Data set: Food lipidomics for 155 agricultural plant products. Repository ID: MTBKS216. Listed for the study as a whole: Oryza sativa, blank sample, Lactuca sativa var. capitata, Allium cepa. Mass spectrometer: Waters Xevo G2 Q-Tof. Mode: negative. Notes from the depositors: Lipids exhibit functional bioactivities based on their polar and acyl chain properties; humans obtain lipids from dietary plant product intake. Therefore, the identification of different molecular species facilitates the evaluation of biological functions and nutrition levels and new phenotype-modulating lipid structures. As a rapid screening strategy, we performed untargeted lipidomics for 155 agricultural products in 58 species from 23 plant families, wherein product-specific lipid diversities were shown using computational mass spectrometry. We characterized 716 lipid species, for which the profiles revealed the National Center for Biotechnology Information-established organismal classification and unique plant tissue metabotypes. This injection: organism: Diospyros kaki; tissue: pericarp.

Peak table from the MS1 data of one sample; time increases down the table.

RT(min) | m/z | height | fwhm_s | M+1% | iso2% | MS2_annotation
4.82 | 814.642 | 3.9e3 | 4 | 60 | - |
4.82 | 877.637 | 3.8e3 | 5 | 64 | 19 |
4.82 | 974.627 | 2.5e3 | 4 | 50 | - |
4.82 | 912.611 | 8.7e2 | 4 | 44 | - |
4.84 | 851.628 | 1.6e3 | 3 | - | - |
4.85 | 671.456 | 6.0e2 | 2 | - | - |
4.86 | 913.600 | 5.5e2 | 2 | - | - |
4.86 | 853.611 | 5.5e2 | 2 | - | - |
4.88 | 695.469 | 1.2e3 | 5 | - | - |
4.89 | 195.814 | 6.0e2 | 2 | - | - |
4.91 | 109.041 | 6.1e2 | 4 | - | - |
4.91 | 180.841 | 6.3e2 | 6 | - | - |
4.91 | 671.471 | 6.9e2 | 2 | - | - |
4.92 | 840.564 | 5.9e2 | 1 | - | - |
4.93 | 573.452 | 7.1e2 | 2 | 46 | - |
4.94 | 573.457 | 5.4e2 | 3 | - | - |
4.94 | 381.373 | 1.2e3 | 2 | - | - |
4.94 | 841.572 | 5.7e2 | 6 | - | - |
4.95 | 176.843 | 1.3e3 | 10 | - | - |
4.95 | 671.471 | 5.5e2 | 2 | - | - |
4.96 | 545.423 | 7.1e3 | 4 | - | - |
4.97 | 547.422 | 6.1e2 | 4 | - | - |
4.97 | 669.457 | 5.8e2 | 3 | 47 | - |
4.99 | 546.427 | 2.5e3 | 4 | 32 | - |
5.01 | 573.420 | 9.6e2 | 4 | - | - |
5.01 | 219.844 | 5.5e2 | 2 | - | - |
5.01 | 180.840 | 6.6e2 | 2 | - | - |
5.02 | 782.578 | 7.7e2 | 1 | - | - |
5.03 | 669.446 | 6.4e2 | 3 | - | - |
5.04 | 864.635 | 2.6e3 | 5 | 57 | 60 |
5.04 | 180.838 | 9.2e2 | 10 | - | - |
5.04 | 867.626 | 7.7e2 | 2 | - | - |
5.05 | 828.659 | 2.1e3 | 4 | 60 | 15 |
5.05 | 783.578 | 5.4e2 | 3 | - | - |
5.05 | 874.665 | 4.4e3 | 4 | 66 | 21 |
5.05 | 891.653 | 3.1e3 | 4 | - | - |
5.05 | 926.628 | 7.6e2 | 4 | - | - |
5.06 | 988.646 | 1.6e3 | 4 | 67 | - |
5.06 | 867.650 | 6.1e2 | 2 | - | - |
5.06 | 893.662 | 5.8e2 | 3 | - | - |
5.06 | 842.591 | 7.1e2 | 9 | - | - |
5.08 | 504.414 | 1.6e3 | 3 | - | - |
5.08 | 503.411 | 2.6e3 | 4 | - | - |
5.11 | 671.469 | 6.4e2 | 2 | - | - |
5.11 | 195.811 | 6.0e2 | 4 | - | - |
5.12 | 842.584 | 5.4e2 | 2 | - | - |
5.15 | 626.548 | 1.2e3 | 4 | 30 | - |
5.16 | 609.560 | 2.0e3 | 4 | - | - |
5.17 | 671.465 | 5.7e2 | 6 | - | - |
5.18 | 158.975 | 1.4e3 | 10 | - | - |
5.18 | 671.474 | 7.4e2 | 3 | - | - |
5.19 | 695.470 | 1.2e3 | 12 | 30 | - |
5.21 | 395.390 | 1.1e4 | 5 | 37 | 7 |
5.21 | 669.450 | 6.6e2 | 10 | - | - |
5.21 | 197.808 | 5.6e2 | 4 | - | - |
5.22 | 559.440 | 7.7e2 | 2 | - | - |
5.22 | 493.460 | 6.3e2 | 3 | - | - |
5.22 | 195.812 | 6.1e2 | 3 | - | - |
5.25 | 998.734 | 5.9e2 | 3 | 46 | - |
5.26 | 796.590 | 1.9e3 | 5 | - | - |
5.27 | 797.584 | 6.6e2 | 3 | - | - |
5.27 | 905.669 | 5.7e3 | 5 | - | - |
5.27 | 1002.659 | 2.6e3 | 5 | 68 | 28 |
5.28 | 888.679 | 7.8e3 | 4 | 55 | 15 | C49H94NO12-
5.29 | 878.651 | 4.4e3 | 5 | 53 | 48 |
5.29 | 842.675 | 3.7e3 | 4 | 65 | - |
5.30 | 906.673 | 2.9e3 | 5 | 28 | 25 |
5.30 | 940.651 | 8.0e2 | 6 | 78 | 39 |
5.30 | 927.694 | 5.4e2 | 5 | - | - |
5.32 | 517.428 | 1.5e3 | 4 | - | - |
5.34 | 518.430 | 5.6e2 | 2 | - | - |
5.35 | 142.883 | 6.2e2 | 2 | - | - |
5.36 | 180.842 | 8.1e2 | 1 | - | - |
5.37 | 100.933 | 1.7e3 | 6 | - | - |
5.38 | 772.581 | 6.3e2 | 3 | - | - |
5.39 | 669.449 | 6.4e2 | 7 | - | - |
5.40 | 669.458 | 5.4e2 | 4 | - | - |
5.41 | 197.807 | 8.7e2 | 4 | - | - |
5.43 | 682.604 | 5.9e2 | 3 | - | - |
5.45 | 493.466 | 7.2e2 | 3 | - | - |
5.45 | 695.469 | 6.9e2 | 1 | - | - |
5.47 | 573.454 | 8.1e3 | 4 | 38 | 9 |
5.50 | 409.409 | 1.2e3 | 4 | 36 | - |
5.51 | 636.448 | 5.9e2 | 4 | - | - |
5.51 | 1071.719 | 5.7e2 | 3 | - | - |
5.52 | 856.693 | 1.1e3 | 4 | 72 | - |
5.52 | 695.467 | 6.4e2 | 14 | - | - |
5.52 | 954.645 | 5.2e2 | 2 | - | - |
5.52 | 902.697 | 2.8e3 | 4 | 72 | 21 |
5.52 | 892.670 | 2.5e3 | 4 | 48 | 42 |
5.52 | 919.689 | 2.1e3 | 4 | 60 | 17 |
5.53 | 1016.679 | 1.2e3 | 3 | 65 | 22 |
5.53 | 601.450 | 8.5e2 | 2 | - | - |
5.54 | 180.841 | 1.3e3 | 3 | - | - |
5.54 | 669.453 | 5.4e2 | 6 | - | - |
5.57 | 178.842 | 2.2e3 | 12 | - | - |
5.58 | 531.444 | 3.0e4 | 5 | 39 | 8 | C34H59O4-
5.58 | 691.428 | 3.5e3 | 5 | 56 | 16 |
5.58 | 158.975 | 1.8e3 | 15 | - | - |
5.58 | 798.601 | 7.2e2 | 4 | - | - |
